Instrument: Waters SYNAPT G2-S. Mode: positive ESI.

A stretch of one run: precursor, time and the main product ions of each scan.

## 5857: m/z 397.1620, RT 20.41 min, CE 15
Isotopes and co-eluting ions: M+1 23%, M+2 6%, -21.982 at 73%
{"mz_values": [75.026, 118.998, 121.014, 137.058, 179.035, 180.035, 195.029, 197.044, 256.066, 397.162], "intensity_values": [11, 30, 10, 6, 59, 13, 44, 7, 6, 100]}

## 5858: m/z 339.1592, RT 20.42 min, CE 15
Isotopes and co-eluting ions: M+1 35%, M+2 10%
{"mz_values": [133.023, 150.139, 181.014, 194.052, 195.026, 240.235, 281.079, 306.792, 322.217], "intensity_values": [100, 39, 59, 34, 41, 98, 37, 49, 46]}

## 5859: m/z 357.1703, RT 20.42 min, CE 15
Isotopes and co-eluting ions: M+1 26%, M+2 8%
{"mz_values": [118.998, 135.063, 177.016, 179.035, 195.028, 196.031, 213.045, 255.061, 268.301, 339.166], "intensity_values": [33, 28, 23, 100, 37, 31, 21, 65, 20, 20]}

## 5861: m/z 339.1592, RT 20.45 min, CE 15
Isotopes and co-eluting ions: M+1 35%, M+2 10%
{"mz_values": [75.027, 79.053, 91.053, 121.047, 133.101, 157.046, 233.094, 255.067, 297.970, 322.168], "intensity_values": [42, 39, 46, 28, 47, 28, 32, 61, 42, 100]}

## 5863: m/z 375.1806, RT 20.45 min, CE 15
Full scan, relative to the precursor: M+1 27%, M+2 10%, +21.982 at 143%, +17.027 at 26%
{"mz_values": [118.998, 121.013, 137.009, 179.034, 180.035, 195.029, 197.044, 221.081, 237.074, 255.064], "intensity_values": [35, 23, 27, 100, 16, 77, 37, 18, 32, 22]}

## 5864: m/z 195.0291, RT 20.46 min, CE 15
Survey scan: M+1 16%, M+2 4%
{"mz_values": [62.990, 121.016, 134.993, 135.064, 135.991, 136.997, 153.003, 154.003, 179.033, 195.027], "intensity_values": [12, 37, 100, 13, 12, 12, 23, 15, 66, 12]}

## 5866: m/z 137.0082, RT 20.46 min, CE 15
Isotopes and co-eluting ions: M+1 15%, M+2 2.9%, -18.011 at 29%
{"mz_values": [91.978, 113.152, 115.500], "intensity_values": [43, 100, 32]}

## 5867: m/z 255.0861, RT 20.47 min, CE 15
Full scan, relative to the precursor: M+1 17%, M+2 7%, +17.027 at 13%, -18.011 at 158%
{"mz_values": [134.009, 134.989, 134.993, 154.006, 194.955, 195.024, 195.029, 196.031, 221.036, 241.051], "intensity_values": [44, 46, 100, 40, 60, 48, 83, 98, 37, 55]}

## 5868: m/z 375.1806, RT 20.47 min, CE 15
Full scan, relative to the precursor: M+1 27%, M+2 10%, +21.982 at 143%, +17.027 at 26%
{"mz_values": [118.998, 119.086, 121.014, 137.009, 179.034, 180.036, 195.029, 197.045, 237.077, 255.065], "intensity_values": [41, 14, 22, 16, 100, 21, 58, 33, 17, 17]}

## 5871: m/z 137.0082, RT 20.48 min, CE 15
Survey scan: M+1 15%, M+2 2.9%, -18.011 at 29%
{"mz_values": [53.987, 106.017], "intensity_values": [98, 100]}

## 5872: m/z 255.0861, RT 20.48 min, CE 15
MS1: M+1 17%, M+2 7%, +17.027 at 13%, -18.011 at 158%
{"mz_values": [134.991, 137.008, 137.041, 153.002, 171.091, 194.957, 195.029, 196.035, 196.997, 213.042], "intensity_values": [76, 84, 75, 64, 87, 63, 87, 64, 100, 62]}

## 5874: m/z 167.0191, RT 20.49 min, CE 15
{"mz_values": [57.947, 97.856, 104.983, 106.928, 116.983, 134.992, 137.010, 150.895, 152.999, 153.006], "intensity_values": [13, 13, 31, 14, 33, 100, 23, 18, 16, 50]}

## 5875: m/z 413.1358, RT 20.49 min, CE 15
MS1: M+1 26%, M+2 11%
{"mz_values": [118.052, 129.090, 138.093, 195.030, 255.062, 293.023, 294.041, 295.028, 301.004, 332.860], "intensity_values": [61, 79, 67, 61, 56, 64, 100, 67, 72, 59]}

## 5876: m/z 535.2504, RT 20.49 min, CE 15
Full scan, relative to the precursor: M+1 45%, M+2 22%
{"mz_values": [179.001, 194.997, 253.016, 253.020, 254.014, 255.033, 256.028, 256.034, 257.030, 297.079], "intensity_values": [95, 19, 42, 18, 12, 100, 9, 9, 15, 33]}

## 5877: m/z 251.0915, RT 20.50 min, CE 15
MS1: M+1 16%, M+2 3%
{"mz_values": [134.991, 134.995, 153.007, 179.033, 192.982, 193.985, 195.029, 197.050, 210.993, 214.119], "intensity_values": [32, 41, 22, 100, 33, 51, 76, 24, 38, 20]}

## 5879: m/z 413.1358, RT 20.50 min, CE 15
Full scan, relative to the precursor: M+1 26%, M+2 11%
{"mz_values": [174.956, 179.033, 180.033, 195.030, 223.096, 250.988, 257.065, 268.277, 361.956, 397.095], "intensity_values": [100, 48, 57, 41, 41, 61, 43, 50, 48, 54]}

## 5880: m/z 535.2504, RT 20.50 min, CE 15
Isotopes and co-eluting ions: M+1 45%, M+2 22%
{"mz_values": [179.001, 180.002, 180.999, 194.998, 253.017, 254.020, 255.032, 256.032, 271.028, 297.077], "intensity_values": [100, 10, 8, 6, 59, 21, 87, 21, 7, 9]}

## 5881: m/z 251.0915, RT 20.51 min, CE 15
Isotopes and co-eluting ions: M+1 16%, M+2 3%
{"mz_values": [116.984, 134.993, 136.951, 162.078, 178.966, 179.034, 179.039, 192.980, 194.959, 195.028], "intensity_values": [21, 39, 17, 15, 31, 29, 20, 81, 18, 100]}

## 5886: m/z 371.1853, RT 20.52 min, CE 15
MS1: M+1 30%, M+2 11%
{"mz_values": [75.026, 118.998, 121.014, 137.009, 179.034, 195.029, 197.044, 219.066, 237.076, 255.065], "intensity_values": [11, 41, 12, 22, 100, 64, 25, 13, 20, 14]}

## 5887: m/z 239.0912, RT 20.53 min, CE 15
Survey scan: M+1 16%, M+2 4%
{"mz_values": [118.995, 135.063, 152.063, 164.949, 179.034, 179.206, 182.959, 192.979, 193.981, 225.009], "intensity_values": [51, 37, 21, 24, 100, 18, 22, 95, 18, 18]}

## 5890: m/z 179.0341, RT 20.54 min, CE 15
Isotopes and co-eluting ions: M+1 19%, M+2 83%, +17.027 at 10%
{"mz_values": [75.027, 77.008, 104.980, 118.999, 119.065, 137.008, 139.014, 151.024, 154.998, 176.063], "intensity_values": [100, 58, 53, 60, 49, 93, 70, 51, 49, 48]}

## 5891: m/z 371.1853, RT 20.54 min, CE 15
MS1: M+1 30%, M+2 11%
{"mz_values": [75.026, 118.998, 121.014, 137.009, 179.035, 195.029, 197.044, 219.066, 237.076, 255.064], "intensity_values": [7, 30, 12, 15, 100, 54, 18, 9, 20, 13]}

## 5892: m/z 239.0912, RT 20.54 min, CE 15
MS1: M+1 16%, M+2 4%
{"mz_values": [118.999, 135.063, 137.042, 164.950, 179.036, 181.034, 190.965, 194.835, 194.993, 197.029], "intensity_values": [48, 83, 60, 71, 95, 100, 52, 45, 32, 32]}

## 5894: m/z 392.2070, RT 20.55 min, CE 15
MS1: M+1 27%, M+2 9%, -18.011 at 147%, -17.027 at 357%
{"mz_values": [118.998, 121.014, 137.009, 179.034, 180.037, 195.029, 197.045, 221.082, 237.076, 239.092], "intensity_values": [39, 17, 18, 100, 18, 56, 31, 20, 28, 27]}

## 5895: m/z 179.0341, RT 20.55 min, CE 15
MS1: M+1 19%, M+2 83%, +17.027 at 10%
{"mz_values": [118.998, 137.011, 153.002, 165.069], "intensity_values": [100, 58, 24, 22]}

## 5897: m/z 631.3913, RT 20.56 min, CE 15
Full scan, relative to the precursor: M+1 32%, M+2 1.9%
{"mz_values": [105.072, 121.066, 147.081, 177.112, 227.237, 294.991, 301.945, 314.999, 373.222, 623.386], "intensity_values": [100, 21, 83, 38, 46, 25, 23, 39, 22, 24]}

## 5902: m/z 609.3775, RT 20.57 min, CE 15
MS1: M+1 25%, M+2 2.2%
{"mz_values": [95.066, 105.068, 148.084, 220.842, 270.278, 274.330, 302.036, 310.807, 315.004, 538.655], "intensity_values": [62, 63, 57, 66, 55, 55, 60, 67, 100, 62]}

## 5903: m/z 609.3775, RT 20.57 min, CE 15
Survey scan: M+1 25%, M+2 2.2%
{"mz_values": [105.070, 121.065, 147.080, 150.100, 357.078, 384.904, 432.910, 456.670, 519.475, 552.986], "intensity_values": [63, 44, 100, 37, 38, 41, 51, 46, 81, 60]}

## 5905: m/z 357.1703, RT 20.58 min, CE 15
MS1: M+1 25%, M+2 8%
{"mz_values": [103.856, 118.998, 123.010, 179.033, 222.763, 256.808, 269.303, 296.292, 297.298, 347.663], "intensity_values": [14, 48, 16, 100, 12, 33, 14, 19, 20, 19]}

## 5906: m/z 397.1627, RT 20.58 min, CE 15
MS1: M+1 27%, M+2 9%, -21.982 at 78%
{"mz_values": [118.997, 134.994, 137.008, 179.034, 180.036, 195.028, 197.046, 237.073, 255.066, 397.161], "intensity_values": [18, 12, 15, 100, 16, 44, 18, 12, 12, 83]}

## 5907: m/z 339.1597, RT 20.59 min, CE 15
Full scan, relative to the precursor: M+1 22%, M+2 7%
{"mz_values": [145.084, 162.919, 240.234, 273.094, 273.200, 308.366], "intensity_values": [100, 41, 76, 53, 56, 44]}

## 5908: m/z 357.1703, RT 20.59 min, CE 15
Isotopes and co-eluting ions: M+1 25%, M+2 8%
{"mz_values": [91.055, 118.998, 129.931, 179.034, 180.035, 195.030, 197.043, 257.060, 268.298, 296.297], "intensity_values": [26, 28, 20, 100, 25, 23, 37, 18, 23, 27]}

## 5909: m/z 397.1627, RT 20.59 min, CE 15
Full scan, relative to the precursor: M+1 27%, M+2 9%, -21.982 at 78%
{"mz_values": [106.983, 118.998, 166.076, 179.034, 195.029, 197.045, 255.066, 256.068, 321.176, 397.160], "intensity_values": [7, 23, 9, 88, 63, 17, 23, 9, 10, 100]}

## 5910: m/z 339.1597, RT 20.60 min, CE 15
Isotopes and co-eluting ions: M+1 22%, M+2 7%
{"mz_values": [136.069, 151.080, 172.018, 187.057, 219.067, 256.071, 281.078, 296.096, 299.970], "intensity_values": [93, 55, 68, 62, 100, 52, 55, 83, 72]}

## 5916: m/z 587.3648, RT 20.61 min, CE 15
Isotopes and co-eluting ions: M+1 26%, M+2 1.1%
{"mz_values": [82.104, 89.057, 105.070, 133.086, 147.083, 247.934, 249.129, 545.826, 568.503, 573.896], "intensity_values": [36, 32, 96, 100, 35, 55, 38, 36, 27, 29]}

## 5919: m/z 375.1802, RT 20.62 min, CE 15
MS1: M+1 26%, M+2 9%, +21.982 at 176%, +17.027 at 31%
{"mz_values": [118.998, 121.014, 137.009, 179.034, 180.036, 195.028, 197.044, 219.065, 237.076, 255.067], "intensity_values": [45, 14, 12, 100, 16, 54, 16, 10, 18, 11]}

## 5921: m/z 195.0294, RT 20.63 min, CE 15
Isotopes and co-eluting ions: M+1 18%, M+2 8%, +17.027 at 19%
{"mz_values": [134.993, 135.062, 135.993, 136.973, 137.011, 137.066, 153.004, 179.035, 180.034, 195.030], "intensity_values": [100, 23, 14, 17, 13, 14, 44, 93, 14, 15]}

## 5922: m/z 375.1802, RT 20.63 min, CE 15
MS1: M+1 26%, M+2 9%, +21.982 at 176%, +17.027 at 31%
{"mz_values": [118.998, 121.014, 137.009, 179.034, 180.036, 195.029, 197.044, 219.065, 237.077, 255.066], "intensity_values": [35, 12, 17, 100, 23, 58, 18, 13, 17, 16]}

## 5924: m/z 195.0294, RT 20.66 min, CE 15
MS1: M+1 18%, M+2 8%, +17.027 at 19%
{"mz_values": [63.990, 115.118, 118.998, 134.993, 135.064, 135.992, 136.991, 152.999, 179.033, 180.035], "intensity_values": [15, 20, 54, 84, 25, 18, 29, 16, 100, 47]}

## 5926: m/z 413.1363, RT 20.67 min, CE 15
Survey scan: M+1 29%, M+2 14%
{"mz_values": [95.103, 106.876, 122.999, 133.099, 135.031, 151.095, 269.119, 299.955, 355.150, 413.142], "intensity_values": [63, 60, 100, 53, 88, 60, 56, 67, 67, 77]}

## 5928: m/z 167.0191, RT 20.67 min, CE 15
{"mz_values": [71.031, 106.961, 121.015, 133.012, 134.995, 135.095, 138.047, 153.000, 154.076], "intensity_values": [18, 18, 12, 15, 100, 14, 18, 11, 16]}

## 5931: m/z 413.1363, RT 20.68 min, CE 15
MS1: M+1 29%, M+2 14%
{"mz_values": [136.067, 149.046, 179.221, 180.038, 197.047, 221.048, 310.139, 330.996, 378.205, 402.404], "intensity_values": [100, 83, 77, 60, 79, 70, 73, 63, 63, 63]}

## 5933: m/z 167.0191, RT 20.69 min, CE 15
{"mz_values": [118.997, 119.001, 134.991, 134.996, 135.992, 137.009, 152.005, 152.063, 152.999, 153.005], "intensity_values": [22, 43, 22, 100, 39, 29, 20, 17, 36, 18]}

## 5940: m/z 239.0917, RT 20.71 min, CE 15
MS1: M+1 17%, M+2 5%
{"mz_values": [95.085, 134.989, 135.063, 165.981, 178.027, 178.963, 195.025, 197.025], "intensity_values": [68, 100, 64, 68, 68, 73, 86, 100]}

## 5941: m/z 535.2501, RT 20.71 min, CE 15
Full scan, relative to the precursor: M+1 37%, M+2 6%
{"mz_values": [135.027, 179.001, 180.004, 193.983, 194.996, 253.017, 254.021, 255.031, 256.034, 282.053], "intensity_values": [6, 100, 13, 5, 11, 48, 4, 52, 16, 4]}

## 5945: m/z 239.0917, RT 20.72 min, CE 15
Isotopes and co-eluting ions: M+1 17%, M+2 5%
{"mz_values": [108.846, 134.991, 135.062, 178.963, 192.977, 195.000, 195.030, 195.112, 196.957, 224.108], "intensity_values": [53, 39, 48, 84, 100, 53, 42, 48, 59, 59]}

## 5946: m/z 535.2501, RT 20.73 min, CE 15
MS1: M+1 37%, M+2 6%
{"mz_values": [179.001, 180.002, 180.998, 253.016, 253.021, 254.020, 255.032, 257.027, 297.079, 298.081], "intensity_values": [92, 22, 20, 61, 16, 22, 100, 22, 24, 17]}

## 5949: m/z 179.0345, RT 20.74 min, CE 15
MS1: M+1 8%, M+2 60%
{"mz_values": [60.065, 75.029, 119.000, 119.030, 119.996, 137.008, 138.091, 149.046, 151.021, 156.999], "intensity_values": [35, 29, 100, 57, 31, 71, 38, 41, 35, 45]}

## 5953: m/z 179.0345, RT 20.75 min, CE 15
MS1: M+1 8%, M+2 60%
{"mz_values": [120.000, 120.977, 121.011, 132.159, 137.009, 154.067], "intensity_values": [71, 36, 33, 90, 100, 74]}

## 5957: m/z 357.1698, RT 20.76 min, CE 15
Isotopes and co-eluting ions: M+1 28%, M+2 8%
{"mz_values": [105.027, 179.031, 180.035, 195.025, 195.032, 237.075, 271.214, 294.229, 294.972, 332.378], "intensity_values": [59, 86, 71, 53, 100, 38, 45, 39, 35, 90]}

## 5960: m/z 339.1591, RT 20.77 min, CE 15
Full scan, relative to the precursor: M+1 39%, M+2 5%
{"mz_values": [122.028, 160.109, 162.126, 238.763, 278.150, 295.099], "intensity_values": [26, 45, 100, 33, 22, 28]}

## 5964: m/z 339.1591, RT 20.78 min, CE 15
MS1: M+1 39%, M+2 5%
{"mz_values": [179.030, 180.032, 243.918, 322.227], "intensity_values": [58, 84, 100, 69]}

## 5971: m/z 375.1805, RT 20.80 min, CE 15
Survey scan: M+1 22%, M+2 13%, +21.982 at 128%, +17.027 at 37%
{"mz_values": [75.026, 118.998, 121.013, 137.009, 179.034, 180.034, 195.029, 197.046, 237.076, 255.065], "intensity_values": [21, 37, 18, 17, 100, 14, 62, 13, 14, 13]}

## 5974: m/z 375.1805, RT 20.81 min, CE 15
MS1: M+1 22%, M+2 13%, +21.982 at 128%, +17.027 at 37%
{"mz_values": [118.998, 137.009, 179.034, 180.036, 195.029, 196.031, 197.045, 219.065, 221.079, 237.074], "intensity_values": [36, 10, 100, 23, 51, 19, 33, 11, 10, 15]}

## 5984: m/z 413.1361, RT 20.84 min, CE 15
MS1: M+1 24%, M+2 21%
{"mz_values": [180.111, 307.036, 341.045, 342.908, 347.851, 352.001, 357.167, 385.062, 392.720, 393.875], "intensity_values": [61, 57, 70, 68, 75, 64, 91, 66, 95, 100]}

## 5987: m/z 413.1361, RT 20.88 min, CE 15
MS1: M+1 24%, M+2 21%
{"mz_values": [135.026, 160.940, 293.025, 312.906, 321.828, 370.328], "intensity_values": [47, 87, 35, 35, 100, 43]}

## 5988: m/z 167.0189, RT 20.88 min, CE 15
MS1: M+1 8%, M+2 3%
{"mz_values": [106.962, 109.013, 111.091, 115.056, 118.999, 134.992, 153.003], "intensity_values": [25, 43, 14, 31, 13, 100, 18]}

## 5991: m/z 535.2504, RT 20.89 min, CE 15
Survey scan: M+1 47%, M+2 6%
{"mz_values": [179.001, 180.001, 192.980, 194.998, 253.012, 253.018, 255.032, 256.032, 297.080, 298.080], "intensity_values": [100, 26, 13, 17, 33, 56, 94, 20, 17, 13]}

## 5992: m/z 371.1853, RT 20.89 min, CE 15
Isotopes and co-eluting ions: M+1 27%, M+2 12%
{"mz_values": [109.931, 118.999, 121.014, 137.009, 179.035, 195.029, 197.044, 221.081, 237.076, 255.064], "intensity_values": [17, 57, 33, 16, 100, 60, 29, 25, 21, 10]}

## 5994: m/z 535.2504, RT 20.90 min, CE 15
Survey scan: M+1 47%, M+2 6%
{"mz_values": [179.000, 180.997, 192.978, 253.017, 254.019, 255.033, 256.034, 257.027, 297.083, 373.118], "intensity_values": [100, 9, 12, 55, 18, 76, 12, 10, 8, 7]}
